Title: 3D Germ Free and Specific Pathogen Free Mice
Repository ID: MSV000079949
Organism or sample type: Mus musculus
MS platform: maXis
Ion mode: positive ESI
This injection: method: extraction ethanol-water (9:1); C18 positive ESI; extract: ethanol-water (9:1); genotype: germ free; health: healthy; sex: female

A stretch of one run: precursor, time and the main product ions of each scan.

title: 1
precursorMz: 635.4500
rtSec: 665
MZ: [95.090, 184.980, 196.074, 253.144, 270.141, 282.181, 409.194, 447.239, 483.996, 486.189, 509.306, 521.309, 521.383, 523.324, 524.331, 529.360, 559.495, 570.428, 632.544, 633.437, 633.520, 635.451]
intensity: [5, 4, 4, 5, 4, 4, 7, 6, 5, 4, 5, 11, 5, 22, 10, 5, 5, 5, 6, 45, 6, 100]

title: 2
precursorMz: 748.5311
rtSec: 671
MZ: [184.985, 216.948, 223.093, 228.088, 265.250, 269.152, 294.954, 330.144, 341.136, 376.975, 431.390, 497.868, 554.395, 555.397, 636.403, 666.526, 667.524, 688.508, 689.525, 744.550, 746.556, 748.533]
intensity: [12, 13, 13, 14, 9, 10, 11, 12, 9, 10, 11, 11, 16, 12, 19, 23, 10, 45, 15, 10, 9, 100]

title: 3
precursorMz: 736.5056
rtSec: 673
MZ: [151.072, 177.119, 185.158, 194.089, 211.091, 221.080, 229.106, 238.086, 239.097, 250.041, 255.083, 279.095, 293.171, 311.171, 317.147, 496.826, 564.345, 674.461, 733.484, 734.503, 734.594, 736.503]
intensity: [32, 27, 26, 28, 26, 28, 29, 29, 61, 31, 47, 44, 34, 31, 29, 31, 28, 35, 100, 82, 33, 88]

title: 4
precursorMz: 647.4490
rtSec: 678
MZ: [165.058, 175.038, 190.125, 193.049, 211.060, 229.073, 286.143, 287.145, 304.156, 307.184, 332.055, 388.284, 406.227, 434.290, 463.287, 475.300, 490.350, 535.320, 536.333, 536.351, 587.432, 647.447]
intensity: [19, 14, 13, 11, 43, 36, 30, 12, 17, 14, 11, 10, 17, 10, 13, 11, 15, 24, 10, 13, 15, 100]

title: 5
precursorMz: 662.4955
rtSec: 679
MZ: [159.972, 180.017, 205.105, 215.146, 249.950, 291.229, 320.185, 349.160, 394.057, 420.352, 495.259, 497.283, 520.555, 550.368, 551.321, 553.370, 577.676, 626.411, 659.532, 659.579, 660.565, 662.493]
intensity: [8, 9, 7, 7, 7, 8, 8, 7, 7, 7, 10, 7, 7, 23, 16, 7, 9, 9, 9, 8, 11, 100]

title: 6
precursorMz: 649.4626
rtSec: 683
MZ: [135.123, 158.964, 183.068, 195.070, 213.076, 213.245, 252.789, 263.129, 280.166, 365.189, 407.207, 425.213, 477.318, 478.320, 535.320, 537.338, 538.339, 539.336, 589.440, 647.446, 647.557, 649.461]
intensity: [3, 3, 4, 6, 14, 3, 3, 5, 3, 4, 4, 4, 4, 5, 7, 11, 4, 3, 6, 25, 4, 100]

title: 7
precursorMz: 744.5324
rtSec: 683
MZ: [124.121, 133.089, 139.027, 166.095, 269.105, 301.068, 301.140, 308.159, 317.001, 319.231, 344.986, 368.184, 374.146, 381.209, 431.021, 449.059, 469.355, 481.242, 505.095, 519.157, 742.521, 744.541]
intensity: [11, 11, 10, 10, 11, 11, 10, 12, 12, 11, 11, 12, 13, 14, 10, 11, 12, 13, 11, 12, 47, 100]

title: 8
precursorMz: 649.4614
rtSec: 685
MZ: [185.084, 187.845, 195.069, 211.059, 213.076, 214.076, 264.269, 285.129, 286.144, 365.194, 423.192, 425.219, 535.321, 536.331, 537.337, 538.340, 589.455, 590.435, 637.738, 641.297, 647.448, 649.461]
intensity: [5, 4, 4, 6, 30, 7, 6, 4, 4, 8, 4, 5, 8, 6, 16, 7, 8, 4, 5, 4, 30, 100]

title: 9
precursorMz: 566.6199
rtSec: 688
MZ: [89.062, 167.160, 169.192, 169.888, 177.161, 200.046, 221.188, 282.284, 282.317, 283.313, 293.171, 309.323, 311.310, 337.189, 352.392, 377.067, 425.145, 443.153, 485.421, 485.487, 510.557, 520.567]
intensity: [15, 15, 15, 15, 15, 14, 15, 25, 100, 15, 14, 20, 17, 16, 16, 14, 16, 16, 14, 18, 16, 23]

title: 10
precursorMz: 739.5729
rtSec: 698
MZ: [116.076, 173.150, 205.008, 232.131, 245.109, 251.093, 252.095, 269.100, 275.094, 276.917, 306.134, 308.151, 309.153, 393.876, 411.127, 438.284, 550.394, 575.425, 601.109, 646.191, 684.522, 737.495]
intensity: [13, 16, 14, 15, 13, 50, 38, 13, 14, 13, 15, 100, 25, 14, 15, 14, 24, 20, 15, 13, 14, 13]

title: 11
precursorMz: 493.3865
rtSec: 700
MZ: [90.980, 123.079, 127.150, 144.112, 192.043, 199.131, 237.119, 246.968, 253.046, 269.138, 287.156, 298.986, 357.264, 381.260, 382.264, 382.329, 398.260, 443.816, 472.321, 490.359, 491.304, 493.384]
intensity: [6, 6, 6, 6, 7, 8, 6, 6, 6, 26, 6, 6, 6, 55, 11, 6, 6, 6, 6, 6, 7, 100]

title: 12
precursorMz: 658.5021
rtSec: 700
MZ: [150.103, 164.081, 207.067, 225.076, 226.081, 275.087, 282.278, 297.202, 406.241, 432.242, 469.013, 521.423, 544.357, 545.365, 546.379, 549.337, 601.445, 611.605, 655.526, 656.353, 656.485, 658.502]
intensity: [7, 7, 7, 15, 11, 6, 6, 11, 10, 9, 6, 8, 16, 8, 9, 11, 9, 7, 9, 7, 50, 100]

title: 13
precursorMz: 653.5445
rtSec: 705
MZ: [143.076, 144.117, 163.116, 166.001, 173.080, 179.072, 190.121, 192.140, 216.098, 218.119, 225.071, 236.132, 238.152, 246.119, 264.124, 264.277, 265.132, 265.163, 282.137, 332.245, 333.162, 347.262]
intensity: [9, 9, 12, 10, 10, 12, 14, 32, 10, 9, 15, 11, 10, 10, 100, 10, 17, 19, 19, 11, 9, 9]

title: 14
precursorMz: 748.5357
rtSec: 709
MZ: [158.973, 177.122, 182.082, 249.137, 274.929, 302.191, 314.960, 378.215, 378.262, 441.297, 505.164, 554.405, 576.396, 666.517, 671.497, 684.535, 688.405, 688.528, 689.533, 707.383, 745.531, 748.539]
intensity: [17, 15, 14, 16, 14, 14, 19, 16, 14, 15, 16, 24, 20, 39, 15, 15, 17, 16, 14, 15, 32, 100]

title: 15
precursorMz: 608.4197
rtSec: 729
MZ: [95.090, 107.089, 137.061, 139.820, 254.287, 255.115, 270.307, 282.315, 291.160, 320.989, 333.912, 337.208, 355.079, 368.147, 424.322, 441.360, 492.569, 520.550, 521.594, 605.469, 605.782, 608.421]
intensity: [7, 7, 8, 8, 6, 7, 9, 26, 9, 7, 7, 7, 9, 9, 6, 9, 7, 8, 13, 9, 7, 100]

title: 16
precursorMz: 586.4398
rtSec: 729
MZ: [123.043, 133.092, 140.086, 168.115, 237.182, 245.081, 345.253, 362.232, 413.262, 418.246, 418.434, 420.258, 473.560, 474.316, 475.316, 475.357, 475.388, 530.366, 531.373, 531.436, 541.566, 586.442]
intensity: [12, 14, 12, 14, 11, 11, 13, 16, 16, 45, 13, 14, 11, 100, 32, 13, 13, 23, 12, 13, 12, 22]

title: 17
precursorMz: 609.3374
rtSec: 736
MZ: [89.065, 141.095, 195.009, 213.144, 216.966, 221.007, 221.093, 269.161, 282.315, 329.160, 369.135, 437.160, 520.588, 521.579, 522.585, 523.002, 536.940, 547.503, 606.425, 606.473, 607.701, 609.338]
intensity: [9, 9, 9, 12, 9, 11, 12, 9, 57, 9, 9, 10, 18, 11, 9, 9, 9, 10, 9, 14, 9, 100]

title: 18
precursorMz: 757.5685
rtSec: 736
MZ: [123.085, 217.141, 224.070, 259.150, 287.127, 289.233, 297.077, 312.312, 312.906, 315.154, 323.297, 335.075, 359.035, 381.112, 392.969, 417.182, 494.339, 513.274, 641.635, 755.496, 756.064, 757.573]
intensity: [12, 15, 13, 13, 12, 12, 13, 12, 11, 11, 13, 13, 12, 11, 15, 11, 11, 11, 15, 12, 14, 100]

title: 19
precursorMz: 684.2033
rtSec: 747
MZ: [149.048, 169.073, 188.118, 204.962, 225.037, 239.099, 240.101, 285.014, 293.150, 299.060, 326.403, 336.660, 341.009, 355.073, 359.027, 360.022, 389.716, 429.087, 430.087, 431.087, 669.488, 682.518]
intensity: [20, 22, 20, 21, 23, 24, 20, 27, 21, 38, 20, 20, 22, 39, 100, 41, 25, 88, 41, 31, 22, 28]

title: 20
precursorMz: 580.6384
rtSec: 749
MZ: [128.960, 163.000, 195.103, 211.970, 228.150, 231.132, 243.940, 254.287, 263.136, 268.291, 282.313, 283.322, 303.141, 310.344, 316.881, 453.366, 479.260, 492.548, 494.570, 516.069, 560.542, 578.655]
intensity: [14, 14, 14, 15, 14, 15, 16, 48, 15, 16, 100, 19, 14, 14, 14, 21, 14, 43, 22, 14, 17, 21]

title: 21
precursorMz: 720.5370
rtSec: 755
MZ: [137.054, 186.127, 234.143, 303.111, 345.275, 372.245, 375.714, 378.880, 391.257, 429.233, 439.216, 456.207, 496.291, 496.405, 497.305, 553.333, 554.362, 566.427, 608.412, 609.414, 612.808, 720.540]
intensity: [13, 11, 19, 12, 12, 15, 12, 14, 19, 14, 13, 12, 17, 12, 19, 13, 13, 13, 30, 13, 14, 100]

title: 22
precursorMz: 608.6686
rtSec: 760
MZ: [80.953, 243.019, 254.283, 281.970, 282.315, 283.325, 288.139, 291.115, 296.341, 305.986, 325.158, 333.324, 341.220, 394.862, 467.528, 472.410, 496.556, 501.338, 520.577, 555.111, 563.276, 608.676]
intensity: [47, 36, 35, 36, 100, 60, 49, 41, 44, 35, 34, 33, 43, 36, 36, 37, 49, 36, 65, 34, 33, 50]

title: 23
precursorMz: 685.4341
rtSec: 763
MZ: [170.991, 177.058, 207.182, 239.055, 257.064, 285.130, 321.163, 325.162, 328.990, 331.009, 359.023, 361.272, 372.108, 373.010, 373.302, 376.138, 429.105, 553.375, 638.542, 643.520, 658.109, 685.426]
intensity: [19, 24, 23, 49, 23, 24, 26, 19, 23, 24, 21, 19, 19, 21, 20, 20, 23, 21, 21, 22, 22, 100]

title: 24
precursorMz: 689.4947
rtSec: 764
MZ: [123.085, 144.083, 177.114, 184.960, 205.042, 220.189, 222.864, 226.961, 239.053, 269.024, 381.146, 393.138, 413.281, 421.252, 516.801, 524.252, 577.370, 578.375, 686.430, 687.446, 687.752, 689.501]
intensity: [16, 15, 12, 12, 14, 14, 12, 12, 12, 12, 15, 13, 15, 12, 14, 12, 15, 16, 17, 25, 12, 100]

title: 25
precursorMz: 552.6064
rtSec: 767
MZ: [89.060, 90.981, 134.091, 163.056, 219.061, 222.084, 240.263, 254.284, 282.312, 298.113, 298.336, 305.250, 317.203, 359.090, 464.490, 485.263, 490.920, 499.443, 504.400, 550.400, 550.625, 552.612]
intensity: [13, 17, 12, 13, 13, 13, 13, 19, 23, 13, 12, 14, 19, 12, 13, 12, 12, 12, 12, 12, 100, 19]

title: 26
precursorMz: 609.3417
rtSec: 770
MZ: [82.948, 163.003, 210.057, 222.088, 240.131, 245.954, 254.288, 263.176, 268.136, 271.181, 277.172, 281.130, 282.318, 311.305, 343.221, 399.208, 492.402, 506.256, 520.589, 552.595, 567.474, 609.339]
intensity: [9, 12, 10, 11, 10, 10, 10, 13, 11, 10, 9, 10, 27, 15, 14, 10, 10, 13, 19, 9, 9, 100]

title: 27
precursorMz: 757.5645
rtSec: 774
MZ: [115.078, 123.947, 148.051, 219.155, 267.159, 273.184, 302.190, 355.075, 359.219, 361.161, 373.025, 484.168, 497.463, 511.203, 515.391, 579.285, 618.513, 645.436, 701.909, 755.452, 755.637, 757.565]
intensity: [16, 16, 18, 14, 17, 15, 19, 16, 15, 15, 18, 20, 15, 14, 24, 18, 18, 16, 18, 23, 17, 100]

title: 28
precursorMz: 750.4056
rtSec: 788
MZ: [62.945, 110.076, 111.123, 123.043, 166.103, 205.050, 217.062, 219.073, 226.952, 344.890, 354.997, 385.724, 400.244, 616.326, 637.402, 691.029, 709.380, 709.476, 709.521, 710.385, 711.380, 712.388]
intensity: [13, 12, 10, 12, 12, 13, 17, 14, 13, 11, 11, 13, 11, 11, 12, 14, 100, 12, 11, 69, 85, 37]

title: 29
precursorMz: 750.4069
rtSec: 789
MZ: [118.131, 128.958, 134.110, 150.933, 162.998, 184.094, 193.008, 200.950, 226.948, 280.158, 344.867, 385.179, 414.285, 497.230, 657.219, 685.384, 704.927, 709.382, 710.381, 711.384, 712.384, 747.475]
intensity: [7, 6, 6, 7, 7, 6, 7, 6, 11, 6, 7, 7, 6, 6, 6, 6, 7, 100, 38, 34, 25, 9]

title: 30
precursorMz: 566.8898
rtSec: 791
MZ: [69.945, 89.067, 90.980, 113.068, 148.985, 158.968, 200.989, 206.111, 226.953, 227.986, 237.109, 245.997, 282.067, 294.943, 294.985, 301.186, 324.356, 366.905, 521.572, 536.891, 564.383, 565.326]
intensity: [11, 16, 28, 12, 12, 78, 13, 11, 100, 11, 12, 10, 16, 15, 11, 10, 12, 11, 10, 10, 11, 11]

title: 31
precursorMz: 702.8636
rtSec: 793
MZ: [90.981, 124.938, 144.081, 158.967, 191.126, 199.131, 205.116, 216.972, 224.011, 226.952, 227.008, 227.960, 228.958, 234.012, 245.999, 259.022, 270.975, 362.925, 430.912, 610.674, 670.379, 700.873]
intensity: [20, 9, 10, 37, 9, 10, 14, 9, 12, 100, 11, 15, 9, 9, 10, 10, 10, 41, 15, 10, 10, 16]

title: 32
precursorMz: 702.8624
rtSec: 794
MZ: [89.067, 117.093, 133.090, 144.080, 146.070, 158.966, 177.119, 202.099, 216.929, 221.139, 224.038, 226.953, 232.913, 268.135, 294.936, 354.821, 362.927, 381.975, 430.914, 480.223, 498.901, 643.737]
intensity: [11, 10, 28, 11, 10, 27, 19, 11, 14, 10, 10, 100, 10, 11, 10, 10, 17, 10, 12, 10, 10, 12]

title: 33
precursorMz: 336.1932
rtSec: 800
MZ: [77.904, 107.062, 108.073, 124.094, 125.077, 132.067, 171.079, 172.087, 173.076, 175.099, 199.100, 201.090, 213.115, 214.121, 221.108, 222.094, 232.116, 237.113, 254.140, 295.172, 296.153, 336.192]
intensity: [12, 42, 12, 12, 12, 15, 15, 16, 13, 11, 11, 14, 100, 18, 12, 12, 12, 32, 16, 19, 19, 27]

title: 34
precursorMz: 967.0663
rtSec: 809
MZ: [133.090, 253.112, 455.295, 499.128, 505.696, 711.623, 745.411, 752.663, 756.622, 784.999, 788.595, 812.645, 846.312, 848.742, 849.994, 862.138, 882.575, 882.893, 883.543, 921.558, 922.012, 923.021]
intensity: [12, 9, 12, 9, 14, 12, 16, 10, 14, 13, 10, 10, 12, 13, 9, 11, 10, 12, 11, 12, 100, 31]

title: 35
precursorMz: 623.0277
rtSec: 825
MZ: [91.029, 118.996, 120.085, 129.066, 145.986, 194.948, 248.864, 316.163, 329.805, 331.175, 372.181, 400.200, 415.162, 425.137, 434.806, 462.512, 492.475, 499.767, 508.457, 523.911, 540.067, 623.030]
intensity: [62, 58, 59, 59, 70, 62, 60, 68, 73, 55, 58, 55, 58, 66, 53, 63, 63, 76, 75, 58, 65, 100]

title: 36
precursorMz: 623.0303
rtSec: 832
MZ: [129.111, 213.115, 258.153, 272.026, 373.079, 429.996, 480.542, 494.693, 503.833, 519.018, 520.110, 526.253, 532.244, 535.923, 539.823, 540.005, 544.804, 547.243, 558.784, 560.769, 575.399, 623.039]
intensity: [32, 37, 42, 40, 38, 39, 62, 57, 66, 34, 39, 33, 39, 42, 35, 37, 34, 36, 38, 45, 46, 100]

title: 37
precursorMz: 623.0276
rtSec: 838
MZ: [106.057, 129.107, 130.109, 192.089, 216.135, 239.084, 289.957, 332.910, 355.889, 372.849, 413.253, 415.957, 421.326, 424.809, 432.456, 448.774, 474.456, 476.003, 496.759, 532.734, 540.007, 543.246]
intensity: [72, 52, 60, 54, 54, 64, 89, 62, 57, 55, 58, 65, 60, 52, 76, 64, 61, 100, 87, 53, 87, 53]
